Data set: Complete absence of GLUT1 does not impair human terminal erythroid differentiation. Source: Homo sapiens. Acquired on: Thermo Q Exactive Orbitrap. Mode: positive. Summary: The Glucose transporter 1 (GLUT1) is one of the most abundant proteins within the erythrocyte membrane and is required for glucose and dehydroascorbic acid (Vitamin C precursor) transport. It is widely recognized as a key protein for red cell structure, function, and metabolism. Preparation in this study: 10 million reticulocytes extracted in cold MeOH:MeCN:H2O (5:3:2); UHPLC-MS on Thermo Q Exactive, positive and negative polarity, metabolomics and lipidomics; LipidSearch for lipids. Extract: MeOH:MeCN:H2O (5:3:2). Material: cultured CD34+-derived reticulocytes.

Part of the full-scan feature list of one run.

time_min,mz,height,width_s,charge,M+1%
1.83,339.1413,5.4e4,2,-,-
1.83,145.9545,4.7e4,7,-,-
1.83,291.1951,4.4e4,2,-,-
1.83,130.5218,4.3e4,10,-,-
1.83,138.9954,4.1e4,10,-,-
1.83,153.0547,3.4e4,5,-,-
1.83,125.9644,3.3e4,5,-,-
1.83,157.1223,3.0e4,11,-,-
1.83,101.0121,2.7e4,4,-,-
1.83,309.1670,2.5e4,3,-,-
1.83,133.9748,2.5e4,7,-,-
1.83,167.9986,2.3e4,6,-,-
1.83,124.9566,2.1e4,3,-,-
1.83,413.2661,1.7e4,7,-,-
1.83,151.9409,1.6e4,3,-,-
1.83,90.0921,1.4e4,5,-,-
1.84,111.5223,2.8e5,8,-,-
1.84,174.9568,2.4e5,8,-,-
1.84,73.0477,2.2e5,5,-,-
1.84,174.0402,2.1e5,2,-,-
1.84,192.0506,2.0e5,2,-,-
1.84,109.5221,1.9e5,9,-,-
1.84,113.0171,1.7e5,8,-,-
1.84,182.9852,1.6e5,9,-,-
1.84,380.2559,1.5e5,16,-,-
1.84,168.0550,1.2e5,2,-,-
1.84,133.9303,1.1e5,7,-,-
1.84,133.0136,1.1e5,1,-,-
1.84,184.0581,1.1e5,9,-,-
1.84,186.9810,1.1e5,8,-,-
1.84,199.1692,1.1e5,2,-,-
1.84,111.5194,1.0e5,8,-,-
1.84,396.2507,9.6e4,2,-,-
1.84,345.2270,8.1e4,2,-,-
1.84,169.0523,7.7e4,1,-,-
1.84,202.2165,7.1e4,2,-,-
1.84,75.0269,7.0e4,2,-,-
1.84,140.9957,7.0e4,7,-,-
1.84,140.9513,6.9e4,9,-,-
1.84,91.0093,6.7e4,5,-,-
1.84,92.5041,5.9e4,4,-,-
1.84,169.0347,5.4e4,2,-,-
1.84,267.1567,5.3e4,4,-,-
1.84,80.9487,5.2e4,11,-,-
1.84,178.9907,5.1e4,9,-,-
1.84,69.9946,5.1e4,7,-,-
1.84,153.0911,4.8e4,13,-,-
1.84,178.9494,4.8e4,6,-,-
1.84,239.1618,4.6e4,4,-,-
1.84,90.0090,3.9e4,3,-,-
1.84,209.1536,3.8e4,6,-,-
1.84,227.1641,3.8e4,4,-,-
1.84,181.9882,3.4e4,9,-,-
1.84,100.9573,3.4e4,6,-,-
1.84,309.2057,3.2e4,4,-,-
1.84,165.0913,2.7e4,10,-,-
1.84,142.9912,2.6e4,8,-,-
1.84,193.0832,2.5e4,2,-,-
1.84,194.1178,2.5e4,8,-,-
1.84,118.9677,2.5e4,11,-,-
1.84,140.9617,2.5e4,9,-,-
1.84,171.9595,2.3e4,8,-,-
1.84,70.9923,2.2e4,5,-,-
1.84,113.5188,2.1e4,4,-,-
1.84,157.9940,2.0e4,5,-,-
1.84,140.9755,1.9e4,5,-,-
1.84,157.9887,1.8e4,5,-,-
1.84,145.9806,1.8e4,5,-,-
1.84,97.9694,1.7e4,8,-,-
1.84,265.1418,1.7e4,7,-,-
1.84,137.9876,1.6e4,5,-,-
1.84,281.1729,1.4e4,2,-,-
1.85,240.0865,2.0e5,2,-,-
1.85,169.1223,1.4e5,2,-,-
1.85,116.9723,1.3e5,8,-,-
1.85,143.9591,1.3e5,7,-,-
1.85,151.1118,1.2e5,3,-,-
1.85,89.0090,1.0e5,7,-,-
1.85,496.3394,1.0e5,9,1,27
1.85,242.1022,9.8e4,2,-,-
1.85,461.1257,9.1e4,2,-,-
1.85,176.9527,8.6e4,7,-,-
1.85,78.9998,7.2e4,7,-,-
1.85,100.0145,6.9e4,9,-,-
1.85,123.0807,5.5e4,12,-,-
1.85,121.1015,5.5e4,8,-,-
1.85,202.1801,4.8e4,2,-,-
1.85,88.5098,4.7e4,7,-,-
1.85,108.0233,3.9e4,10,-,-
1.85,137.0962,3.5e4,9,-,-
1.85,262.0685,3.0e4,2,-,-
1.85,79.9975,2.8e4,9,-,-
1.85,135.9275,2.8e4,7,-,-
1.85,240.1093,2.7e4,12,-,-
1.85,132.0768,2.5e4,34,-,-
1.85,161.9696,2.4e4,7,-,-
1.85,156.0422,2.3e4,5,-,-
1.85,92.0070,2.0e4,3,-,-
1.85,137.9642,1.9e4,10,-,-
1.85,372.1010,1.8e4,4,-,-
1.85,178.1227,1.8e4,7,-,-
1.85,200.9957,1.6e4,7,-,-
1.85,158.9861,1.6e5,7,-,-
1.85,309.2270,1.2e5,2,-,-
1.85,184.0969,1.0e5,2,-,-
1.85,181.0144,7.9e4,8,-,-
1.85,143.9809,5.9e4,8,-,-
1.85,215.9834,4.2e4,8,-,-
1.85,112.5183,4.0e4,7,-,-
1.85,125.9725,2.9e4,7,-,-
1.85,128.9631,2.8e4,7,-,-
1.85,355.1359,2.6e4,2,-,-
1.85,357.2454,1.9e4,9,-,-
1.85,135.0030,1.5e4,8,-,-
1.86,118.0655,2.5e5,2,-,-
1.86,528.2369,2.2e5,2,-,-
1.86,117.9599,2.1e5,8,-,-
1.86,142.0513,2.0e5,1,-,-
1.86,247.0473,1.9e5,2,-,-
1.86,67.0552,1.7e5,2,-,-
1.86,107.0860,1.3e5,2,-,-
1.86,245.0471,1.2e5,2,-,-
1.86,328.2480,1.2e5,2,-,-
1.86,165.9910,1.2e5,8,-,-
1.86,143.0490,9.3e4,1,-,-
1.86,195.1380,9.0e4,2,-,-
1.86,98.9619,8.8e4,7,-,-
1.86,331.2088,7.3e4,2,-,-
1.86,382.2713,6.7e4,9,-,-
1.86,217.1072,6.5e4,2,-,-
1.86,313.2371,5.2e4,2,-,-
1.86,466.3290,4.6e4,7,-,-
1.86,239.0890,4.4e4,2,-,-
1.86,167.9864,4.4e4,8,-,-
1.86,253.1410,3.9e4,8,-,-
1.86,195.0993,3.8e4,3,-,-
1.86,197.1174,3.7e4,4,-,-
1.86,371.2402,3.6e4,2,-,-
1.86,337.1158,3.4e4,6,-,-
1.86,193.1225,3.3e4,10,-,-
1.86,142.1226,3.2e4,2,-,-
1.86,207.0990,3.1e4,2,-,-
1.86,552.3289,2.9e4,2,-,-
1.86,124.9647,2.9e4,8,-,-
1.86,91.0067,2.7e4,7,-,-
1.86,119.9574,2.5e4,6,-,-
1.86,378.2397,1.9e4,4,-,-
1.86,221.1535,1.8e4,9,-,-
1.86,146.0601,2.7e5,2,-,-
1.86,522.3553,1.8e5,4,1,31
1.86,107.0708,1.5e5,2,-,-
1.86,166.0863,1.5e5,3,-,-
1.86,212.1645,1.1e5,2,-,-
1.86,89.0604,9.5e4,2,-,-
1.86,182.9619,6.5e4,13,-,-
1.86,331.1286,6.3e4,2,-,-
1.86,138.9801,5.6e4,7,-,-
1.86,186.2216,4.9e4,2,-,-
1.86,162.0761,4.8e4,20,-,-
1.86,162.0549,4.7e4,2,-,-
1.86,209.0129,4.1e4,7,-,-
1.86,544.3382,3.5e4,7,-,-
1.86,163.9905,3.3e4,13,-,-
1.86,381.2594,3.1e4,13,-,-
1.86,177.1274,3.0e4,4,-,-
1.86,154.9669,2.9e4,11,-,-
1.86,92.0376,2.7e4,9,-,-
1.86,160.9837,2.5e4,7,-,-
1.86,445.1198,2.4e4,14,-,-
1.86,179.1064,2.4e4,8,-,-
1.86,237.1105,1.4e4,2,-,-
1.87,353.1164,2.5e5,2,-,-
1.87,367.2090,1.5e5,2,1,19
1.87,255.1126,1.4e5,2,-,-
1.87,180.0655,1.3e5,2,-,-
1.87,196.0968,1.2e5,3,-,-
1.87,207.1591,1.0e5,2,-,-
1.87,327.2163,9.1e4,2,-,-
1.87,480.3446,5.2e4,3,-,-
1.87,251.1631,3.8e4,5,-,-
1.87,183.0099,3.4e4,8,-,-
1.87,195.9935,3.3e4,10,-,-
1.87,217.9793,2.6e4,7,-,-
1.87,235.1691,2.6e4,9,-,-
1.87,82.9457,2.2e4,12,-,-
1.87,142.9837,2.0e4,7,-,-
1.87,132.0352,2.0e4,5,-,-
1.88,131.5336,1.8e5,9,-,-
1.88,112.5200,1.0e5,3,-,-
1.88,159.0652,9.9e4,2,-,-
1.88,207.0175,9.7e4,8,-,-
1.88,550.1615,8.4e4,2,-,-
1.88,152.0165,4.2e4,7,-,-
1.88,101.0122,2.2e4,3,-,-
1.89,183.0781,2.2e5,2,-,-
1.89,216.1958,1.0e5,2,-,-
1.89,132.5313,7.3e4,8,-,-
1.89,341.1956,6.6e4,2,-,-
1.89,149.0598,6.0e4,2,-,-
1.89,217.0811,4.6e4,2,-,-
1.89,143.1067,4.6e4,7,-,-
1.89,270.0632,4.5e4,2,-,-
1.89,213.1850,2.5e4,5,-,-
1.89,223.1317,2.0e4,4,-,-
1.89,207.1380,2.0e4,10,-,-
1.89,90.0920,1.7e4,6,-,-
1.89,462.3574,2.2e5,1,-,-
1.89,357.0876,2.1e5,2,-,-
1.89,222.1464,1.7e5,2,-,-
1.89,183.1380,9.5e4,3,-,-
1.89,114.0376,7.3e4,2,-,-
1.89,424.2817,6.8e4,1,-,-
1.89,139.1118,6.4e4,3,-,-
1.89,165.1275,5.3e4,3,-,-
1.89,195.1022,4.9e4,2,-,-
1.89,149.0961,4.3e4,2,-,-
1.89,267.1225,4.3e4,2,-,-
1.89,198.1853,4.3e4,2,-,-
1.89,147.1168,4.2e4,3,-,-
1.89,90.9773,3.8e4,11,-,-
1.89,181.1586,2.9e4,5,-,-
1.89,163.1481,2.5e4,8,-,-
1.89,264.2684,1.7e4,7,-,-
1.90,266.1726,2.1e5,2,-,-
1.90,318.3001,1.6e5,2,-,-
1.90,290.2688,8.5e4,2,-,-
1.90,195.1145,7.5e4,2,-,-
1.90,285.2898,7.5e4,1,-,-
1.90,301.2848,7.4e4,2,-,-
1.90,207.1240,6.7e4,2,-,-
1.90,84.0645,6.4e4,16,-,-
1.90,296.2560,5.9e4,2,-,-
1.90,111.1172,4.5e4,2,-,-
1.90,687.2150,3.2e4,4,-,-
1.90,367.1729,2.4e4,2,-,-
1.90,225.1486,2.3e4,12,-,-
1.90,297.0900,2.2e4,3,-,-
1.91,272.2582,2.2e5,2,1,17
1.91,387.2739,1.9e5,2,1,24
1.91,151.1118,1.4e5,2,-,-
1.91,405.2846,1.3e5,2,1,25
1.91,422.3111,5.4e4,2,-,-
1.91,369.2636,5.1e4,2,-,-
1.91,141.0910,4.6e4,16,-,-
1.91,622.4076,3.2e4,3,-,-
1.91,443.2406,3.0e4,2,-,-
1.91,216.1414,1.7e4,6,-,-
1.91,528.3082,1.7e4,4,-,-
1.91,199.0939,1.7e4,3,-,-
1.92,254.2477,2.1e5,2,-,-
1.92,145.1043,1.4e5,11,-,-
1.92,163.1149,8.0e4,13,-,-
1.92,187.1304,5.7e4,8,-,-
1.92,400.7638,3.3e4,7,2,52
1.92,478.3288,3.2e4,7,-,-
1.92,181.1223,3.2e4,13,-,-
1.92,347.1600,3.0e4,2,-,-
1.92,127.0939,3.0e4,12,-,-
1.92,526.3135,3.0e4,11,-,-
1.92,289.2010,3.0e4,10,-,-
1.92,341.2503,2.6e4,18,-,-
1.92,199.1314,2.3e4,4,-,-
1.92,506.3601,2.0e4,2,-,-
1.92,281.1738,1.9e4,4,-,-
1.92,253.1795,1.7e4,6,-,-
1.92,369.3516,1.6e4,3,-,-
1.92,267.1937,1.6e4,7,-,-
1.92,307.2116,1.3e4,3,-,-
1.92,226.9512,1.3e4,5,-,-
1.93,223.9883,1.2e5,14,-,-
1.93,256.2632,9.5e4,2,-,-
1.93,344.2792,7.8e4,2,-,-
1.93,329.2697,6.6e4,9,2,57
1.93,102.0374,4.5e4,10,-,-
1.93,624.3501,4.4e4,11,1,46
1.93,398.3399,2.9e4,8,2,56
1.93,536.3342,2.4e4,3,-,-
1.93,245.2110,1.7e4,4,-,-
1.93,227.2004,6.9e4,2,-,-
1.93,376.2239,6.2e4,2,-,-
1.93,167.0702,5.3e4,2,-,-
1.93,774.5657,5.1e4,19,1,44
1.93,353.2794,4.3e4,2,-,-
1.93,330.2275,3.3e4,8,-,-
1.93,215.1639,2.8e4,4,-,-
1.93,375.1547,2.7e4,2,-,-
1.93,140.0889,2.7e4,7,-,-
1.93,357.3012,2.2e4,5,-,-
1.93,443.3932,2.1e4,2,-,-
1.93,237.1848,1.7e4,4,-,-
1.93,601.3342,1.7e4,3,-,-
1.94,343.2854,2.3e5,12,2,51
1.94,280.2631,2.0e5,2,1,19
1.94,244.2633,1.3e5,3,1,18
1.94,365.2770,1.0e5,2,-,-
1.94,240.2320,8.4e4,2,-,-
1.94,197.1535,6.6e4,5,-,-
1.94,258.2060,4.0e4,2,-,-
1.94,136.0757,2.8e4,5,-,-
1.94,716.5202,2.4e4,12,-,-
1.94,697.5245,2.2e4,12,-,-
1.94,237.1473,2.0e4,12,-,-
1.94,205.0169,1.7e4,9,-,-
1.94,840.5707,1.7e4,5,-,-
1.94,434.0492,1.6e4,5,3,89
1.94,311.2212,1.6e4,5,-,-
1.94,934.6381,1.5e4,2,-,-
1.95,299.3053,2.2e5,2,-,-
1.95,675.5427,2.1e5,11,1,38
1.95,236.1618,8.9e4,2,-,-
1.95,286.2737,7.9e4,2,-,-
1.95,153.1273,6.9e4,3,-,-
1.95,191.1039,6.3e4,3,-,-
1.95,236.2369,5.9e4,1,-,-
1.95,285.2896,5.8e4,2,-,-
1.95,370.2947,5.4e4,2,-,-
1.95,268.2630,5.3e4,2,-,-
1.95,179.1429,5.0e4,3,-,-
1.95,193.1195,4.6e4,2,-,-
1.95,188.1277,4.5e4,11,-,-
1.95,133.1012,4.1e4,4,-,-
1.95,161.1324,3.2e4,2,-,-
1.95,356.2930,3.1e4,8,-,-
1.95,583.3231,2.0e4,6,-,-
1.96,144.1382,5.9e4,2,-,-
1.96,345.1441,3.3e4,5,-,-
1.96,532.3374,2.5e4,6,-,-
1.96,610.3344,2.3e4,10,-,-
1.96,141.1273,2.2e4,7,-,-
1.96,209.1174,1.9e4,3,-,-
1.96,510.3550,1.9e5,6,1,29
1.96,325.3209,1.3e5,2,-,-
1.96,277.2158,4.7e4,3,-,-
1.96,311.3052,3.9e4,1,-,-
1.96,367.3355,2.6e4,10,-,-
1.96,318.2998,2.6e4,2,-,-
1.96,246.1521,2.3e4,2,-,-
1.96,443.7279,1.5e4,5,-,-
1.97,301.1825,1.9e5,2,-,-
1.97,427.2660,1.8e5,2,-,-
1.97,219.1014,1.6e5,2,-,-
1.97,322.0770,7.7e4,3,-,-
1.97,299.0613,7.2e4,2,-,-
1.97,299.1097,7.0e4,2,-,-
1.97,270.3151,5.3e4,2,-,-
1.97,396.3104,2.7e4,2,-,-
1.97,205.1222,2.4e4,3,-,-
1.97,235.1303,2.1e4,3,-,-
1.97,223.1328,1.8e4,2,-,-
1.97,348.3255,1.5e4,2,-,-
1.98,313.3207,2.1e5,2,1,22
1.98,281.0507,1.1e5,3,-,-
1.98,405.2841,9.1e4,2,-,-
1.98,233.1160,7.4e4,2,-,-
1.98,251.1275,6.6e4,2,-,-
1.98,273.1092,2.7e4,2,-,-
1.98,339.0538,2.6e4,2,-,-
1.98,316.3205,2.8e5,2,1,19
1.98,284.2942,1.7e5,2,1,19
1.98,422.3256,5.2e4,1,-,-
1.98,240.2682,2.9e4,2,-,-
1.98,103.0757,2.7e4,2,-,-
1.98,155.1429,2.6e4,8,-,-
1.98,225.1846,1.8e4,10,-,-
1.99,256.2630,9.0e4,2,-,-
1.99,269.1280,6.6e4,2,-,-
1.99,836.6004,5.9e4,6,-,-
1.99,818.5913,4.1e4,17,-,-
1.99,261.1093,3.9e4,2,-,-
1.99,100.0398,3.1e4,10,-,-
1.99,669.1786,2.7e4,3,-,-
1.99,344.2887,2.6e4,10,-,-
1.99,163.0752,2.5e4,2,-,-
1.99,151.1480,2.4e4,3,-,-
1.99,786.6530,1.6e4,9,-,-
1.99,759.6335,1.6e4,13,-,-
1.99,269.2108,1.5e4,3,-,-
1.99,812.5436,1.4e4,2,-,-
1.99,703.2124,1.3e4,4,-,-
2.00,69.0707,2.8e5,2,-,-
2.00,193.1585,2.0e5,2,-,-
2.00,373.2730,1.7e5,2,1,30
2.00,211.1690,1.6e5,2,1,16
2.00,191.1275,1.2e5,2,-,-
2.00,175.1479,1.2e5,2,-,-
2.00,355.2624,1.1e5,2,-,-
2.00,426.3205,1.1e5,2,-,-
2.00,80.0502,9.4e4,2,-,-
2.00,614.1804,7.2e4,3,-,-
2.00,194.0810,7.1e4,2,-,-
2.00,82.0658,5.1e4,2,-,-
2.00,143.1429,4.7e4,2,-,-
2.00,73.0292,4.5e4,2,-,-
2.00,684.1627,3.7e4,3,1,54
2.00,273.2532,3.6e4,2,-,-
2.00,422.2034,2.0e4,2,-,-
2.00,400.2216,1.6e5,2,1,23
2.00,262.2525,1.5e5,2,1,19
2.00,448.3413,1.5e5,2,-,-
2.00,360.2290,7.7e4,2,-,-
